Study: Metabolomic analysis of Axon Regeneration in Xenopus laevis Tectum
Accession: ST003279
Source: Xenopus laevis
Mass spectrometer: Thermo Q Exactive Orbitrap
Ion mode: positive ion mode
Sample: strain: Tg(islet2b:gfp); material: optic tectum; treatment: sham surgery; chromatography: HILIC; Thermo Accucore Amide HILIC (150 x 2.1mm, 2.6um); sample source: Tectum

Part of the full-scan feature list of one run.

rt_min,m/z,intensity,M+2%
2.05,457.2754,4.1e5,-
2.05,479.0938,4.1e5,-
2.05,659.5805,4.0e5,-
2.05,319.1142,4.0e5,-
2.05,692.4037,4.0e5,-
2.05,129.1020,3.9e5,-
2.05,498.3982,3.9e5,-
2.05,366.3201,3.9e5,-
2.05,696.4348,3.8e5,-
2.05,600.4658,3.7e5,-
2.05,550.6266,3.7e5,-
2.05,134.0960,3.6e5,-
2.05,340.3926,3.6e5,-
2.05,190.0857,3.5e5,-
2.05,604.3515,3.5e5,-
2.05,394.3224,3.5e5,-
2.05,416.2265,3.5e5,-
2.05,740.4323,3.5e5,-
2.05,159.1123,3.5e5,-
2.05,173.0293,3.5e5,-
2.05,250.2005,3.4e5,-
2.05,560.3257,3.3e5,-
2.05,181.1329,3.3e5,-
2.05,796.5384,3.3e5,-
2.05,477.3421,3.3e5,-
2.05,158.9636,3.2e5,-
2.05,119.0853,3.2e5,-
2.05,277.0767,3.2e5,-
2.05,156.0417,3.1e5,-
2.09,79.9901,2.7e5,-
2.25,203.1748,1.4e6,-
2.25,144.9817,1.4e6,-
2.25,212.1485,1.4e6,-
2.25,242.2833,1.4e6,-
2.25,368.3510,1.4e6,-
2.25,158.1535,1.4e6,-
2.25,208.1173,1.4e6,-
2.25,271.2734,1.4e6,-
2.25,340.3198,1.3e6,-
2.25,153.1382,1.3e6,-
2.25,195.1221,1.3e6,-
2.25,285.2890,1.3e6,-
2.25,449.2857,1.3e6,-
2.25,182.1898,1.3e6,-
2.25,393.2846,1.3e6,-
2.25,133.0757,1.2e6,-
2.25,338.2595,1.2e6,-
2.25,308.2421,1.2e6,-
2.25,100.1122,1.2e6,-
2.25,742.4476,1.2e6,-
2.25,719.3505,1.2e6,-
2.25,121.9743,1.2e6,-
2.25,414.1463,1.2e6,-
2.25,137.0584,1.1e6,-
2.25,652.4090,1.1e6,-
2.25,302.2832,1.1e6,-
2.25,272.2938,1.1e6,-
2.25,215.1247,1.1e6,-
2.25,313.1973,1.1e6,-
2.25,537.3379,1.1e6,-
2.25,328.2317,1.0e6,-
2.25,299.3049,1.0e6,-
2.25,483.2467,1.0e6,-
2.25,233.0778,1.0e6,-
2.25,312.3613,9.9e5,-
2.25,172.1690,9.8e5,-
2.25,198.0971,9.7e5,-
2.25,119.1178,9.7e5,-
2.25,527.2729,9.6e5,-
2.25,228.2316,9.6e5,-
2.25,258.2782,9.6e5,-
2.25,371.0910,9.4e5,-
2.25,421.3156,9.3e5,-
2.25,331.2078,9.1e5,-
2.25,239.1480,9.1e5,-
2.25,127.1228,8.9e5,-
2.25,119.0853,8.9e5,-
2.25,541.2603,8.9e5,-
2.25,481.2602,8.8e5,-
2.25,254.2833,8.8e5,-
2.25,71.0820,8.7e5,-
2.25,571.2987,8.6e5,-
2.25,186.1847,8.6e5,-
2.25,251.1845,8.4e5,-
2.25,200.2003,8.4e5,-
2.25,195.1486,8.4e5,-
2.25,242.2470,8.3e5,-
2.25,144.1379,8.0e5,-
2.25,786.4737,8.0e5,-
2.25,372.2578,7.9e5,-
2.25,114.1277,7.8e5,-
2.25,87.0920,7.5e5,-
2.25,95.0606,7.5e5,-
2.25,752.5131,7.4e5,-
2.25,123.0789,7.3e5,-
2.25,581.3642,7.3e5,-
2.25,526.4295,7.0e5,-
2.25,763.3766,6.9e5,-
2.25,69.0453,6.8e5,-
2.25,615.3247,6.8e5,-
2.25,525.2867,6.8e5,-
2.25,440.4080,6.8e5,-
2.25,482.4032,6.8e5,-
2.25,465.2597,6.7e5,-
2.25,472.3615,6.7e5,-
2.25,340.3925,6.7e5,-
2.25,214.2159,6.7e5,-
2.25,625.3904,6.7e5,-
2.25,81.0451,6.7e5,-
2.25,139.0498,6.7e5,-
2.25,280.2990,6.6e5,-
2.25,146.9799,6.6e5,-
2.25,536.6107,6.3e5,-
2.25,696.4353,6.3e5,-
2.25,240.1796,6.1e5,-
2.25,255.1558,6.1e5,-
2.25,400.3042,6.0e5,-
2.25,387.0857,6.0e5,-
2.25,268.2107,6.0e5,-
2.25,91.0535,6.0e5,-
2.25,585.2870,5.9e5,-
2.25,336.2361,5.8e5,-
2.25,330.2263,5.7e5,-
2.25,141.1018,5.6e5,-
2.25,359.2212,5.5e5,-
2.25,398.2402,5.4e5,-
2.25,334.2860,5.4e5,-
2.25,405.0518,5.4e5,-
2.25,168.0650,5.2e5,-
2.25,468.3880,5.2e5,-
2.25,362.2462,5.1e5,-
2.25,424.3618,5.1e5,-
2.25,115.1229,5.0e5,-
2.25,429.3711,5.0e5,-
2.25,240.9663,5.0e5,-
2.25,506.3230,4.9e5,-
2.25,230.2471,4.9e5,-
2.25,483.1636,4.9e5,-
2.25,129.1384,4.8e5,-
2.25,438.3772,4.7e5,-
2.25,434.2654,4.7e5,-
2.25,512.4139,4.6e5,-
2.25,252.1432,4.6e5,-
2.25,460.2674,4.5e5,-
2.25,659.3508,4.5e5,-
2.25,439.2208,4.4e5,-
2.25,165.1382,4.4e5,-
2.25,425.2855,4.4e5,-
2.25,121.0161,4.4e5,-
2.25,570.4556,4.3e5,-
2.25,301.0739,4.3e5,-
2.25,173.1069,4.2e5,-
2.25,340.3564,4.2e5,-
2.25,452.3201,4.2e5,-
2.25,159.1123,4.2e5,-
2.25,487.3589,4.2e5,-
2.25,276.2678,4.1e5,-
2.25,342.2108,4.1e5,-
2.25,181.1330,3.9e5,-
2.25,449.3473,3.9e5,-
2.25,516.3876,3.9e5,-
2.25,155.1538,3.9e5,-
2.25,155.1440,3.9e5,-
2.25,614.4818,3.9e5,-
2.25,428.3356,3.8e5,-
2.25,280.1898,3.7e5,-
2.25,97.0762,3.7e5,-
2.25,90.9769,3.7e5,-
2.25,173.0780,3.7e5,-
2.25,703.3765,3.7e5,-
2.25,389.2495,3.6e5,-
2.25,468.4395,3.6e5,-
2.25,416.2836,3.6e5,-
2.25,708.5090,3.5e5,-
2.25,569.3121,3.5e5,-
2.25,796.5384,3.5e5,-
2.25,830.4995,3.5e5,-
2.25,479.0938,3.4e5,-
2.25,250.2004,3.2e5,-
2.25,87.7158,3.1e5,-
2.25,484.3824,3.1e5,-
2.25,81.9882,3.1e5,-
2.25,394.3513,3.1e5,-
2.25,556.4400,3.0e5,-
2.25,272.2575,3.0e5,-
2.25,529.2697,3.0e5,-
2.25,613.3384,2.9e5,-
2.25,336.2730,2.9e5,-
2.25,169.1694,2.7e5,-
2.25,462.2963,2.7e5,-
2.25,498.3982,2.7e5,-
2.25,443.3328,2.6e5,-
2.25,380.3355,2.6e5,-
2.25,669.4156,2.6e5,-
2.25,101.1075,2.6e5,-
2.25,193.1330,2.6e5,-
2.25,354.4081,2.5e5,-
2.25,222.1693,2.4e5,-
2.35,74.0969,1.1e6,-
2.38,95.0606,1.3e6,-
